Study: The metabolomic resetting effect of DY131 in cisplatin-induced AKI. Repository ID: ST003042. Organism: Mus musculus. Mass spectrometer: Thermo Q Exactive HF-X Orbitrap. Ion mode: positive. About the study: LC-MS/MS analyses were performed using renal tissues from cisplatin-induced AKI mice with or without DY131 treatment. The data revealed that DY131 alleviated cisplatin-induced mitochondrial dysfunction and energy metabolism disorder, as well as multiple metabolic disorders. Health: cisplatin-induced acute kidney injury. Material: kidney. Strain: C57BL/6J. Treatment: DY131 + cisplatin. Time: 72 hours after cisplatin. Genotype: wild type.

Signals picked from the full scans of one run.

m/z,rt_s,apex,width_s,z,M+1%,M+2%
330.8,340,2.1e5,8,-,-,-
274.9,340,1.7e5,8,-,-,-
284.1,341,1.0e5,3,-,-,-
276.8,341,5.6e4,4,-,-,-
314.8,342,2.0e5,5,-,-,-
121.0,342,8.5e4,7,-,-,-
370.8,342,7.7e4,5,-,-,-
452.7,342,5.1e4,4,-,-,-
227.0,342,4.9e4,3,-,-,-
162.9,342,4.4e4,9,-,-,-
508.7,342,3.0e4,3,-,-,-
160.9,343,2.6e5,10,-,-,-
193.0,343,2.2e4,8,-,-,-
164.1,343,1.1e5,5,-,-,-
119.1,343,9.9e4,9,-,-,-
199.2,343,2.7e4,11,-,-,-
191.1,343,2.6e4,9,-,-,-
127.1,344,2.2e5,27,-,-,-
99.1,344,1.6e5,6,-,-,-
279.1,344,2.6e4,10,-,-,-
165.1,345,3.4e5,29,-,-,-
162.1,345,7.8e4,9,-,-,-
199.0,345,6.2e4,28,-,-,-
159.1,345,4.9e4,9,-,-,-
180.0,345,4.5e4,7,-,-,-
236.1,345,3.1e4,5,-,-,-
240.0,345,1.3e4,8,-,-,-
208.2,346,1.5e5,11,-,-,-
226.2,346,5.8e4,8,-,-,-
153.1,346,5.2e4,18,-,-,-
270.2,347,5.5e4,5,-,-,-
131.1,348,4.0e5,5,-,-,-
229.2,348,1.1e5,10,-,-,-
157.1,348,1.0e5,24,-,-,-
197.1,348,6.5e4,6,-,-,-
317.1,348,4.8e4,3,-,-,-
304.1,348,1.3e4,6,-,-,-
217.1,349,2.7e5,4,-,-,-
100.1,349,1.2e5,25,-,-,-
186.1,350,1.7e5,4,-,-,-
268.1,350,1.5e5,4,1,25,-
89.1,350,6.4e4,29,-,-,-
177.1,350,6.0e4,5,-,-,-
213.0,350,3.1e4,7,-,-,-
225.2,350,2.2e4,7,-,-,-
346.2,351,1.4e4,7,-,-,-
257.1,352,1.8e5,5,1,13,-
159.2,352,1.4e5,5,-,-,-
77.1,352,1.2e5,6,-,-,-
98.1,352,7.1e4,9,-,-,-
179.1,352,1.8e4,11,-,-,-
107.1,352,1.8e4,19,-,-,-
146.1,353,2.7e5,10,-,-,-
84.1,353,2.3e5,6,-,-,-
169.3,353,1.2e5,5,-,-,-
241.0,353,3.5e4,25,-,-,-
274.1,353,1.3e4,8,-,-,-
117.1,354,2.0e5,6,-,-,-
228.1,354,1.5e5,5,-,-,-
267.1,354,8.9e4,6,-,-,-
113.1,354,5.1e4,13,-,-,-
195.0,354,3.8e4,8,-,-,-
236.1,354,3.4e4,11,-,-,-
362.1,354,2.3e4,8,-,-,-
212.2,354,2.0e4,17,-,-,-
200.1,355,2.8e5,4,-,-,-
145.1,355,6.5e4,25,-,-,-
430.1,355,3.9e4,9,-,-,-
238.2,355,1.7e4,19,-,-,-
186.1,356,2.7e5,5,-,-,-
256.1,356,1.3e5,13,-,-,-
132.9,356,8.1e4,6,-,-,-
194.2,356,3.1e4,15,-,-,-
327.2,356,2.1e4,8,-,-,-
196.0,356,2.0e4,18,-,-,-
191.1,356,1.6e4,6,-,-,-
143.1,357,2.8e5,5,-,-,-
97.1,357,1.5e5,16,-,-,-
124.1,357,1.4e5,13,-,-,-
168.1,357,1.2e5,13,-,-,-
95.1,357,6.2e4,28,-,-,-
108.1,357,4.9e4,28,-,-,-
199.2,357,3.5e4,12,-,-,-
213.1,357,3.4e4,6,-,-,-
142.1,357,2.3e4,22,-,-,-
78.9,357,2.0e4,15,-,-,-
160.1,358,3.4e5,13,-,-,-
320.2,358,5.0e4,4,-,-,-
298.1,358,1.8e4,22,-,-,-
104.4,358,1.2e4,9,-,-,-
292.2,359,1.8e5,4,1,12,-
281.1,359,2.6e4,19,-,-,-
129.1,360,1.1e5,5,-,-,-
242.1,360,6.7e4,8,-,-,-
176.1,360,5.8e4,5,-,-,-
310.1,360,2.8e4,25,-,-,-
228.2,360,1.5e4,9,-,-,-
112.1,361,1.8e5,19,-,-,-
83.1,361,1.7e5,29,-,-,-
139.1,361,3.9e4,25,-,-,-
